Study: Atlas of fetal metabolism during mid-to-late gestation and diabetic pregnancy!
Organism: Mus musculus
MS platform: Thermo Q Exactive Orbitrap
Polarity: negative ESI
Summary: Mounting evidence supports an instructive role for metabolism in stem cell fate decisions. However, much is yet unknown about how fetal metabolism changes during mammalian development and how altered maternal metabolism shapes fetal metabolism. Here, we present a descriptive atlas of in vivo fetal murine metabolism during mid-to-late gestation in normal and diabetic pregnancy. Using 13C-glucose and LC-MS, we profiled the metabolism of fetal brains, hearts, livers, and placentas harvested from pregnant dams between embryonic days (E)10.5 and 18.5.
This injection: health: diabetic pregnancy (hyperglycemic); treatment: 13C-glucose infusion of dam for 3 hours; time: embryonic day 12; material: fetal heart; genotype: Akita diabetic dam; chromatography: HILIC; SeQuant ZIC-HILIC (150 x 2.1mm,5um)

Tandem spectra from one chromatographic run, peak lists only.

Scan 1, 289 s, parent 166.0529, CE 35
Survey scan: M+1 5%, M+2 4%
masses: [68.9943, 79.9558, 80.9637, 166.0529]
heights: [0.052, 0.349, 0.029, 1.000]

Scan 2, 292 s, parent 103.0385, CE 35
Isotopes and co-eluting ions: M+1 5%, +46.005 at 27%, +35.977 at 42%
masses: [51.8960, 60.0076, 60.0158, 60.0268, 72.0072]
heights: [0.077, 1.000, 0.134, 0.140, 0.132]

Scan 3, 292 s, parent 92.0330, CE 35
masses: [52.9920, 73.0101, 74.0223, 74.9892, 75.9889, 90.0171, 92.0330]
heights: [0.005, 0.009, 0.021, 0.009, 0.006, 0.021, 1.000]

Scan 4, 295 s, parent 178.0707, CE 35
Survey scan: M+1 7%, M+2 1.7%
masses: [60.9916, 116.0702]
heights: [1.000, 0.071]

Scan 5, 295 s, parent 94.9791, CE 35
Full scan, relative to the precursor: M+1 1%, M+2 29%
masses: [76.9685, 94.9791]
heights: [1.000, 0.775]

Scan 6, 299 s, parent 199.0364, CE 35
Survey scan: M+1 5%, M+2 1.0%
masses: [62.9627, 80.9732, 128.9953, 199.0364]
heights: [1.000, 0.282, 0.060, 0.978]

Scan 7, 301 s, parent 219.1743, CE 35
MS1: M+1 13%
masses: [219.0951, 219.1744, 219.2195, 219.2655]
heights: [0.009, 1.000, 0.007, 0.012]

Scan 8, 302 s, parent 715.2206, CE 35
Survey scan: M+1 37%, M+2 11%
masses: [137.0704, 149.0704, 175.0501, 244.1445, 270.1239, 306.1245]
heights: [0.119, 0.065, 0.149, 0.856, 1.000, 0.039]

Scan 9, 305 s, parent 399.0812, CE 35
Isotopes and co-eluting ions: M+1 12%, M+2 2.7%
masses: [62.9626, 199.0364]
heights: [0.151, 1.000]

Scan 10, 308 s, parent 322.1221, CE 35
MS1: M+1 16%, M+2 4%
masses: [82.0158, 83.0236, 137.0705, 149.0707, 159.0551, 177.0659, 244.1445]
heights: [0.058, 0.083, 0.150, 0.060, 0.048, 0.044, 1.000]

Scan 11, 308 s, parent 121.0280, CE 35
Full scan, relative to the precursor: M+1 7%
masses: [71.0124, 93.0331, 94.9914, 108.0202, 121.0280]
heights: [0.013, 0.101, 0.020, 0.018, 1.000]

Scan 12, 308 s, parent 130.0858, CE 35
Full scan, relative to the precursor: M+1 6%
masses: [68.0206, 80.0663, 85.0275, 86.0596, 86.9620, 87.0434, 112.0390, 113.0230, 130.0858]
heights: [0.006, 0.006, 0.006, 0.014, 0.005, 0.016, 0.016, 0.007, 1.000]

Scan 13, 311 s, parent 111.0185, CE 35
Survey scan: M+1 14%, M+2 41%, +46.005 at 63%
masses: [53.9605, 60.1103, 62.3295, 91.2423, 96.0469, 111.0188]
heights: [0.200, 0.193, 0.251, 0.325, 0.207, 1.000]

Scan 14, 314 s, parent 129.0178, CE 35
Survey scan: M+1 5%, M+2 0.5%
masses: [57.0331, 58.9924, 67.0174, 68.9942, 71.0124, 83.0124, 85.0280, 99.0072, 129.0177]
heights: [0.452, 0.293, 1.000, 0.294, 0.046, 0.046, 0.191, 0.033, 0.086]

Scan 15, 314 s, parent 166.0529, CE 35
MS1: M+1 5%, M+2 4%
masses: [68.9942, 79.9558, 80.9636, 166.0529]
heights: [0.054, 0.354, 0.033, 1.000]

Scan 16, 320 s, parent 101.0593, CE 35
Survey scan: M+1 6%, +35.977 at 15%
masses: [57.0331, 59.0124, 59.0236, 59.0486, 60.0076, 73.0281, 76.9027]
heights: [0.326, 1.000, 0.220, 0.045, 0.284, 0.086, 0.042]

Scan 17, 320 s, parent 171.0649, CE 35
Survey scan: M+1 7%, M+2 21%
masses: [50.0295, 58.0284, 111.0442, 111.0548, 111.0798, 114.0181, 120.9659, 127.0488, 129.0906, 141.9488, 154.9460, 154.9583, 155.0447]
heights: [0.163, 0.685, 0.236, 0.515, 0.352, 0.469, 0.349, 0.262, 1.000, 0.268, 0.664, 0.463, 0.795]

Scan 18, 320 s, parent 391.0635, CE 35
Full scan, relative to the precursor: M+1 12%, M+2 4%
masses: [57.0331, 85.0279, 129.0177, 191.0183, 199.0363]
heights: [0.064, 0.133, 1.000, 0.141, 0.071]

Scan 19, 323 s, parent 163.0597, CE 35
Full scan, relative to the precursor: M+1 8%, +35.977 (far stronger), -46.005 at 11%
masses: [57.0332, 59.0124, 71.0124, 73.0281, 83.0123, 85.0279, 96.9647, 101.0229, 109.9400, 113.0231, 120.0445, 131.0336, 135.9432, 163.0598]
heights: [0.038, 0.078, 0.382, 0.065, 0.131, 0.210, 0.116, 1.000, 0.042, 0.350, 0.069, 0.060, 0.077, 0.587]

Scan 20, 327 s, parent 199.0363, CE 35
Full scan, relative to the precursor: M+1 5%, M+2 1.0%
masses: [62.9626, 80.9731, 199.0363]
heights: [1.000, 0.291, 0.993]

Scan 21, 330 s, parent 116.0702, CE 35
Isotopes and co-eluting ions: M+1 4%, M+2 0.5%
masses: [60.9916, 72.0440, 73.0279, 98.0230, 116.0702]
heights: [0.008, 0.012, 0.013, 0.014, 1.000]

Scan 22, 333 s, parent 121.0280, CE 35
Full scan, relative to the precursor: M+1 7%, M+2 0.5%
masses: [93.0331, 94.9916, 121.0280]
heights: [0.128, 0.012, 1.000]

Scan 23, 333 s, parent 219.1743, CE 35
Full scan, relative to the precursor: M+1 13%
masses: [219.0902, 219.1157, 219.1390, 219.1744, 219.2197, 219.2511]
heights: [0.014, 0.006, 0.014, 1.000, 0.008, 0.006]

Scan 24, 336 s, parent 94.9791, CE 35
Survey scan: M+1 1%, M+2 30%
masses: [76.9685, 94.9790]
heights: [1.000, 0.756]

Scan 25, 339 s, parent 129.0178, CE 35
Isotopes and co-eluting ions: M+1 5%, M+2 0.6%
masses: [55.0175, 57.0332, 58.9924, 67.0174, 68.9942, 71.0120, 85.0279, 129.0175]
heights: [0.045, 0.406, 0.239, 1.000, 0.166, 0.044, 0.174, 0.050]

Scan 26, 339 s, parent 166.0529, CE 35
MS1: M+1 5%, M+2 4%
masses: [68.9943, 79.9558, 80.9637, 166.0528]
heights: [0.047, 0.339, 0.031, 1.000]

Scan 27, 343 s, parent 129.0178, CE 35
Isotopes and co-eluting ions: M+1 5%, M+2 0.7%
masses: [52.0599, 58.0284, 67.0172, 70.0284, 72.0076, 78.0936, 85.0643, 87.0437, 88.0389, 102.0181, 127.0067]
heights: [0.081, 0.087, 0.091, 0.476, 0.158, 0.101, 0.117, 0.278, 1.000, 0.461, 0.085]

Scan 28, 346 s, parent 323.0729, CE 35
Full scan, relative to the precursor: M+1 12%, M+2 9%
masses: [64.9510, 98.0595, 114.0544, 142.0498, 148.0421, 176.0372, 180.0144]
heights: [1.000, 0.480, 0.177, 0.044, 0.043, 0.678, 0.261]

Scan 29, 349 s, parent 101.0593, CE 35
masses: [57.0331, 59.0123, 59.0234, 59.0487, 60.0076, 63.9675, 66.0005, 67.1009, 73.0276]
heights: [0.426, 1.000, 0.177, 0.077, 0.409, 0.049, 0.052, 0.047, 0.060]

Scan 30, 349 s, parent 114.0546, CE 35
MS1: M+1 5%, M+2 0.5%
masses: [66.0333, 71.0123, 86.0232, 114.0545]
heights: [0.016, 0.025, 0.010, 1.000]

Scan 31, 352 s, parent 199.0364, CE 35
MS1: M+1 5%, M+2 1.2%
masses: [58.9924, 62.9626, 68.9942, 80.9731, 128.9953, 146.9859, 199.0364]
heights: [0.071, 0.997, 0.080, 0.267, 0.288, 0.036, 1.000]

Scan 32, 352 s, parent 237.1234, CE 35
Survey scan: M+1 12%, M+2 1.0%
masses: [79.9557, 114.0546, 166.0529, 191.1184, 193.1334, 237.1235]
heights: [0.017, 0.026, 0.458, 0.014, 0.144, 1.000]

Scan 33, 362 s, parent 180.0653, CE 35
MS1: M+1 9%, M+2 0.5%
masses: [63.9609, 64.9510, 64.9687, 72.0076, 93.0331, 99.0436, 116.0702, 117.0736, 119.0487, 163.0385, 164.0417, 180.0652]
heights: [0.107, 0.058, 0.101, 0.205, 0.157, 0.063, 1.000, 0.032, 0.413, 0.658, 0.031, 0.610]

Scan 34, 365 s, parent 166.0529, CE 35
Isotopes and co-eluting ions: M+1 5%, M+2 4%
masses: [68.9943, 79.9558, 80.9637, 124.0059, 166.0528]
heights: [0.058, 0.357, 0.030, 0.032, 1.000]

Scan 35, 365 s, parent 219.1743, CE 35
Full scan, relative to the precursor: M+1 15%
masses: [60.9916, 114.0543, 135.0282, 219.1744]
heights: [0.025, 0.006, 0.006, 1.000]

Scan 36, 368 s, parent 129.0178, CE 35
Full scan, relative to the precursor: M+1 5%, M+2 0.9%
masses: [57.0331, 58.9924, 59.0124, 67.0175, 68.9942, 71.0122, 75.9973, 85.0280, 99.0078, 129.0177]
heights: [0.230, 1.000, 0.042, 0.499, 0.680, 0.051, 0.031, 0.541, 0.038, 0.079]

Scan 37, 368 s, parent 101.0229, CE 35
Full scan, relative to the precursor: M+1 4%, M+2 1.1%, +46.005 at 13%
masses: [55.0174, 56.9944, 57.0331, 60.9917, 71.0124, 73.0279, 99.0412, 101.0226]
heights: [0.030, 1.000, 0.064, 0.554, 0.041, 0.035, 0.084, 0.044]

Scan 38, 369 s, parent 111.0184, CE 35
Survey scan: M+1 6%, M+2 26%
masses: [67.0175, 78.9580, 83.0487, 111.0185]
heights: [0.066, 0.071, 0.089, 1.000]

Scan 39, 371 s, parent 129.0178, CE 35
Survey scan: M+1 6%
masses: [55.9554, 59.0123, 66.0876, 70.0283, 72.9916, 75.0521, 80.9945, 85.0280, 85.0645, 86.0230, 87.0437, 88.0391, 114.0182]
heights: [0.090, 0.102, 0.105, 0.380, 0.159, 0.100, 0.100, 0.141, 0.187, 0.221, 0.436, 0.854, 1.000]

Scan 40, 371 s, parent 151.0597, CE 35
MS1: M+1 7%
masses: [52.9789, 78.9572, 80.9635, 91.0704, 102.0259, 122.0358]
heights: [0.158, 0.193, 0.375, 0.169, 0.217, 1.000]

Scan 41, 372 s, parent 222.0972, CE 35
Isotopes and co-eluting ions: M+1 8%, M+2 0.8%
masses: [57.0331, 59.0124, 59.9839, 60.9916, 71.0124, 73.0280, 83.0124, 87.0072, 101.0229, 130.0495]
heights: [0.097, 0.094, 0.097, 1.000, 0.126, 0.375, 0.046, 0.066, 0.344, 0.105]

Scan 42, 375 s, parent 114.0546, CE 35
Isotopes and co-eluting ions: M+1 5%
masses: [66.0334, 68.9943, 71.0123, 86.0233, 114.0545]
heights: [0.017, 0.009, 0.064, 0.011, 1.000]

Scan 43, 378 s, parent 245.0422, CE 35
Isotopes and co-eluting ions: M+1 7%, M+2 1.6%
masses: [78.9575, 152.9943, 171.0049, 245.0421]
heights: [0.360, 1.000, 0.479, 0.477]

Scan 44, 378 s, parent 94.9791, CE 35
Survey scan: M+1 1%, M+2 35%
masses: [76.9685, 94.9790]
heights: [1.000, 0.783]

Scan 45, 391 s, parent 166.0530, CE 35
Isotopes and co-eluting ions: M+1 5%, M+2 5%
masses: [68.9943, 75.0074, 79.9558, 80.9637, 96.0189, 124.0137, 166.0529]
heights: [0.089, 0.014, 0.348, 0.032, 0.013, 0.068, 1.000]

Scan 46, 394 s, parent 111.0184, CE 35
masses: [80.9636, 83.0489, 111.0184]
heights: [1.000, 0.047, 0.230]

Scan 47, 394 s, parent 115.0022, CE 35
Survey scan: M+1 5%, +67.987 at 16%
masses: [71.0123, 115.0022]
heights: [1.000, 0.097]

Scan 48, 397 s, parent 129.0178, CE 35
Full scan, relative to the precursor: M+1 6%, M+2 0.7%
masses: [57.0331, 58.9924, 67.0174, 68.9942, 85.0280, 129.0176]
heights: [0.163, 0.154, 0.352, 0.131, 1.000, 0.192]

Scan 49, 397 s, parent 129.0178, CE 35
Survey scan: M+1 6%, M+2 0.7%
masses: [58.0281, 59.0124, 67.0744, 70.0558, 74.0231, 80.9944, 85.0279, 87.0438, 87.0547, 88.0389, 92.9943]
heights: [0.170, 0.248, 0.204, 0.318, 0.520, 0.178, 0.286, 1.000, 0.456, 0.182, 0.233]

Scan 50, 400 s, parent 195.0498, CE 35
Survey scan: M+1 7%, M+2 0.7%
masses: [59.0124, 71.0123, 72.9916, 75.0072, 85.0281, 87.0073, 89.0229, 107.0489, 129.0178, 151.0387, 159.0286, 160.8407, 177.0390, 195.0497]
heights: [0.096, 0.074, 0.080, 1.000, 0.056, 0.104, 0.165, 0.059, 0.207, 0.047, 0.049, 0.349, 0.279, 0.782]

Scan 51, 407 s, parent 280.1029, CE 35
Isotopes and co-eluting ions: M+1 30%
masses: [58.0283, 71.0123, 72.0076, 84.0439, 86.0231, 89.0230, 96.0438, 98.0596, 112.0389, 116.0338, 118.0495, 128.0338, 128.0701, 160.0601]
heights: [0.054, 0.054, 0.533, 0.128, 0.061, 0.069, 0.056, 0.195, 0.060, 0.348, 0.074, 0.159, 0.074, 1.000]

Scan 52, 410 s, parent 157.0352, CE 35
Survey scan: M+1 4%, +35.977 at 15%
masses: [71.0235, 85.0392, 90.9698, 96.9688, 97.0028, 112.0368, 113.0595, 114.0295, 118.0494, 129.0538, 129.9984, 132.0137, 140.0089, 157.0357]
heights: [0.082, 0.111, 0.053, 0.035, 1.000, 0.061, 0.193, 0.740, 0.095, 0.038, 0.041, 0.037, 0.050, 0.067]

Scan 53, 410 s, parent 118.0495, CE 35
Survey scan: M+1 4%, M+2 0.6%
masses: [59.0124, 72.0076, 74.0232, 118.0495]
heights: [0.030, 0.933, 1.000, 0.398]

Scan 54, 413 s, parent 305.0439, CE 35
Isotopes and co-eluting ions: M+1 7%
masses: [72.0076, 74.0231, 79.9559, 94.9236, 118.0496, 124.0059, 126.0016, 128.0338, 143.0450, 160.0065]
heights: [0.045, 0.077, 0.052, 0.210, 0.276, 1.000, 0.038, 0.101, 0.224, 0.045]

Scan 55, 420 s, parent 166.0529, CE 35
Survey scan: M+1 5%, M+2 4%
masses: [68.9942, 79.9558, 80.9636, 166.0529]
heights: [0.090, 0.366, 0.035, 1.000]

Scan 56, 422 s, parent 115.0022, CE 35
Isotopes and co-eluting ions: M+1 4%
masses: [71.0123, 115.0022]
heights: [1.000, 0.092]

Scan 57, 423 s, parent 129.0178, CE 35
masses: [57.0331, 58.9924, 67.0174, 68.0490, 68.9942, 71.0123, 73.0280, 84.0439, 85.0280, 88.0389, 103.0762, 112.0387, 129.0172]
heights: [0.154, 1.000, 0.187, 0.047, 0.802, 0.102, 0.044, 0.049, 0.788, 0.438, 0.030, 0.048, 0.169]

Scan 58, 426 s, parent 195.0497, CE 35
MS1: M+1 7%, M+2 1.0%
masses: [57.0331, 59.0124, 71.0124, 72.9917, 75.0072, 80.9636, 85.0281, 87.0074, 89.0229, 99.0072, 129.0178, 159.0280, 177.0390, 195.0498]
heights: [0.035, 0.149, 0.085, 0.075, 1.000, 0.070, 0.047, 0.102, 0.177, 0.048, 0.227, 0.039, 0.272, 0.750]

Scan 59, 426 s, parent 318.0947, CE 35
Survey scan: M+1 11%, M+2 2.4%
masses: [60.9916, 78.9575, 96.9681, 122.9837, 124.9994, 152.9944, 167.0101, 171.0049, 181.0256, 182.0574, 197.0207, 226.0477]
heights: [0.269, 0.514, 0.108, 0.047, 0.356, 0.259, 0.039, 1.000, 0.059, 0.122, 0.275, 0.107]

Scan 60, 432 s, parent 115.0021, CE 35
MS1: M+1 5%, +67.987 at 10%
masses: [59.0121, 60.0432, 60.9916, 71.0122, 72.0076, 72.9682, 73.0280, 74.0232, 89.0414]
heights: [0.039, 0.086, 0.186, 0.105, 0.989, 0.067, 0.602, 1.000, 0.324]

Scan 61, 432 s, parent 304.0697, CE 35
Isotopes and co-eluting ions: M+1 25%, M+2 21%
masses: [79.9558, 124.0058]
heights: [0.069, 1.000]

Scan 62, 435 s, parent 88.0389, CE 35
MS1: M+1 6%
masses: [88.0185, 88.0389, 88.0625]
heights: [0.017, 1.000, 0.019]

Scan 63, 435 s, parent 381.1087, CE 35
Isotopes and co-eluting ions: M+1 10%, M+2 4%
masses: [79.9557, 124.0058]
heights: [0.038, 1.000]

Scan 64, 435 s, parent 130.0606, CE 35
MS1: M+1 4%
masses: [88.0389, 113.0341, 114.0182, 128.0338]
heights: [1.000, 0.032, 0.050, 0.031]

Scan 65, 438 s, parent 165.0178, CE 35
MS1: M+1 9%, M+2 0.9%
masses: [68.9942, 74.0224, 78.9574, 79.9559, 80.9637, 81.9516, 89.0414, 100.0291, 118.0397, 121.0280, 123.0336, 124.0059, 150.0163]
heights: [1.000, 0.336, 0.082, 0.197, 0.030, 0.033, 0.232, 0.112, 0.144, 0.056, 0.061, 0.486, 0.031]

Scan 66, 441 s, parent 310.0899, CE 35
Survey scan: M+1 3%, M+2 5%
masses: [79.9558, 88.0389, 124.0058]
heights: [0.069, 0.076, 1.000]

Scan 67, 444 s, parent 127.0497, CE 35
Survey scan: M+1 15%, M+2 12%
masses: [88.0388]
heights: [1.000]

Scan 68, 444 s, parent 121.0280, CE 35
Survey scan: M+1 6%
masses: [60.0158, 61.0192, 65.8866, 69.0190, 73.0191, 74.0223, 89.9530, 93.0331, 109.1038, 121.0279]
heights: [0.025, 0.024, 0.011, 0.015, 0.025, 0.013, 0.014, 0.091, 0.014, 1.000]

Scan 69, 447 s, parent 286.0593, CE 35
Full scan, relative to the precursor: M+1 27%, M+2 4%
masses: [79.9557, 80.9636, 124.0058, 136.0058, 166.0165]
heights: [0.064, 0.081, 0.104, 0.037, 1.000]

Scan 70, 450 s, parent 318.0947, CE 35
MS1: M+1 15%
masses: [60.9916, 78.9575, 96.9680, 122.9834, 124.9993, 131.0447, 152.9944, 167.0101, 171.0049, 181.0258, 182.0576, 197.0208, 226.0482]
heights: [0.270, 0.530, 0.081, 0.036, 0.446, 0.030, 0.276, 0.044, 1.000, 0.060, 0.118, 0.292, 0.100]

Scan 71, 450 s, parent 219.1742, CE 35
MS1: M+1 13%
masses: [84.0439, 85.0472, 88.0390, 89.0229, 89.0423, 90.0261, 128.0337, 129.0371, 130.0403, 131.0891, 175.0791, 176.0820, 201.0583, 219.1743]
heights: [0.008, 0.010, 0.021, 0.037, 0.007, 0.009, 0.032, 0.040, 0.023, 0.006, 0.021, 0.009, 0.006, 1.000]

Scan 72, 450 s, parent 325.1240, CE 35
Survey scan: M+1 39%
masses: [125.0342, 127.0497, 128.0336, 145.0603]
heights: [0.038, 0.177, 0.065, 1.000]

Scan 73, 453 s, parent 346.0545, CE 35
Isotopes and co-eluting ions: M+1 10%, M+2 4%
masses: [78.9575, 96.9681, 134.0457, 150.9788, 346.0543]
heights: [1.000, 0.356, 0.155, 0.047, 0.036]

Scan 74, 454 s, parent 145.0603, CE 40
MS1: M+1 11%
masses: [85.0280, 86.0507, 87.0073, 102.0545, 103.0578, 104.0612, 111.0458, 129.0371, 129.0564, 130.0404]
heights: [0.039, 0.053, 0.063, 0.092, 1.000, 0.210, 0.044, 0.340, 0.183, 0.307]

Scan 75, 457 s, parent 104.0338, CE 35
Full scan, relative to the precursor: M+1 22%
masses: [60.0077, 72.0076, 74.0232, 104.0337]
heights: [0.436, 0.966, 1.000, 0.647]

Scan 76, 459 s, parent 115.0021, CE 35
masses: [59.0122, 68.9941, 71.0123, 71.0486, 86.0313, 87.0348, 99.9755, 105.8862, 115.0022]
heights: [0.043, 0.081, 1.000, 0.170, 0.048, 0.058, 0.031, 0.033, 0.076]

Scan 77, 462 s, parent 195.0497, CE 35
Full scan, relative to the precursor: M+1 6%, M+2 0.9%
masses: [59.0124, 71.0123, 72.9915, 75.0072, 85.0280, 87.0071, 89.0228, 99.0072, 111.0071, 129.0177, 159.0285, 177.0388, 195.0497]
heights: [0.087, 0.095, 0.070, 1.000, 0.070, 0.142, 0.082, 0.183, 0.035, 0.525, 0.193, 0.064, 0.686]

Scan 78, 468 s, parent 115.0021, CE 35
masses: [59.0125, 60.9916, 70.0865, 71.0126, 71.0488, 72.0078, 72.9683, 73.0279, 74.0230, 99.0075]
heights: [0.108, 0.362, 0.057, 0.099, 0.092, 0.157, 0.176, 1.000, 0.166, 0.141]

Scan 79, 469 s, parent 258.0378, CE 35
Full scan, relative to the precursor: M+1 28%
masses: [78.9575, 102.0547, 110.9840, 128.0336, 146.0445]
heights: [0.052, 0.291, 0.048, 0.357, 1.000]

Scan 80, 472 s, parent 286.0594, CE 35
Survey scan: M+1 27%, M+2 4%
masses: [79.9557, 80.9636, 124.0059, 136.0058, 166.0165]
heights: [0.064, 0.079, 0.048, 0.040, 1.000]

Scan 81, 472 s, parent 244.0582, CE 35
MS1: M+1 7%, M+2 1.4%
masses: [60.9916, 78.9575, 95.9602, 96.9681, 122.9837, 138.9789, 152.0104]
heights: [0.607, 1.000, 0.310, 0.721, 0.246, 0.034, 0.195]

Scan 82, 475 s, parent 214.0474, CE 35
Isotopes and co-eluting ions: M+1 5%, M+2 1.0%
masses: [78.9575, 140.0102, 152.9944, 214.0475]
heights: [0.612, 1.000, 0.245, 0.384]

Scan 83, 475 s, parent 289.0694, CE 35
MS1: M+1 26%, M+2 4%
masses: [79.9557, 80.9636, 124.0059, 136.0060, 137.0093, 166.0165, 167.0200, 168.0234, 169.0140]
heights: [0.139, 0.186, 0.102, 0.033, 0.045, 0.918, 0.165, 1.000, 0.047]

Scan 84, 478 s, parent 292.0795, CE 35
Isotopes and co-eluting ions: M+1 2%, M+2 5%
masses: [79.9557, 80.9636, 124.0059, 137.0092, 168.0232]
heights: [0.066, 0.081, 0.051, 0.036, 1.000]

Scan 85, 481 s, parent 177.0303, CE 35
masses: [60.0353, 71.0123, 87.0074, 89.0226, 90.0458, 91.0489, 92.0490, 108.9321, 112.1165, 125.0595, 133.8857, 134.0624, 135.0439, 136.0388]
heights: [0.208, 0.320, 0.691, 0.218, 0.561, 0.461, 0.521, 0.234, 0.199, 0.200, 0.202, 0.298, 0.200, 1.000]

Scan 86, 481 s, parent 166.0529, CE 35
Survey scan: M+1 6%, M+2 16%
masses: [68.9942, 79.9558, 80.9637, 122.0231, 122.0315, 124.0058, 136.0059, 149.0009, 166.0528]
heights: [0.131, 0.414, 0.068, 0.035, 0.020, 0.227, 0.014, 0.021, 1.000]

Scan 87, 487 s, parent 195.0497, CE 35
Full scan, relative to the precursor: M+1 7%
masses: [59.0124, 71.0123, 72.9916, 75.0072, 78.9575, 87.0072, 89.0229, 99.0071, 107.0485, 108.0436, 129.0177, 159.0288, 177.0390, 195.0497]
heights: [0.074, 0.174, 0.079, 1.000, 0.077, 0.151, 0.090, 0.124, 0.078, 0.064, 0.451, 0.170, 0.169, 0.796]

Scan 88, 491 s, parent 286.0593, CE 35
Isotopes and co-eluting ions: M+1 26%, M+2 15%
masses: [79.9556, 80.9636, 88.0388, 104.0340, 115.0021, 124.0060, 132.0287, 166.0165, 167.0199, 172.0087]
heights: [0.037, 0.063, 0.151, 0.032, 0.085, 0.036, 1.000, 0.438, 0.201, 0.030]

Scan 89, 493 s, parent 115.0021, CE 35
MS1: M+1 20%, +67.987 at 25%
masses: [59.0124, 68.9943, 71.0124, 71.0487, 72.0157, 74.0233, 115.0023]
heights: [0.056, 0.108, 1.000, 0.085, 0.107, 0.069, 0.125]

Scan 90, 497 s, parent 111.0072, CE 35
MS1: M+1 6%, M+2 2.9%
masses: [68.9942, 69.0332, 70.0281, 71.0124, 72.0080, 81.0354, 94.0853, 106.0706]
heights: [1.000, 0.356, 0.079, 0.395, 0.075, 0.069, 0.073, 0.074]

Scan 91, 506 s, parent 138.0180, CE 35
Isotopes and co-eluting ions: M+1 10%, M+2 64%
masses: [72.8999, 73.0278, 74.9922, 78.9575]
heights: [0.037, 0.085, 0.116, 1.000]
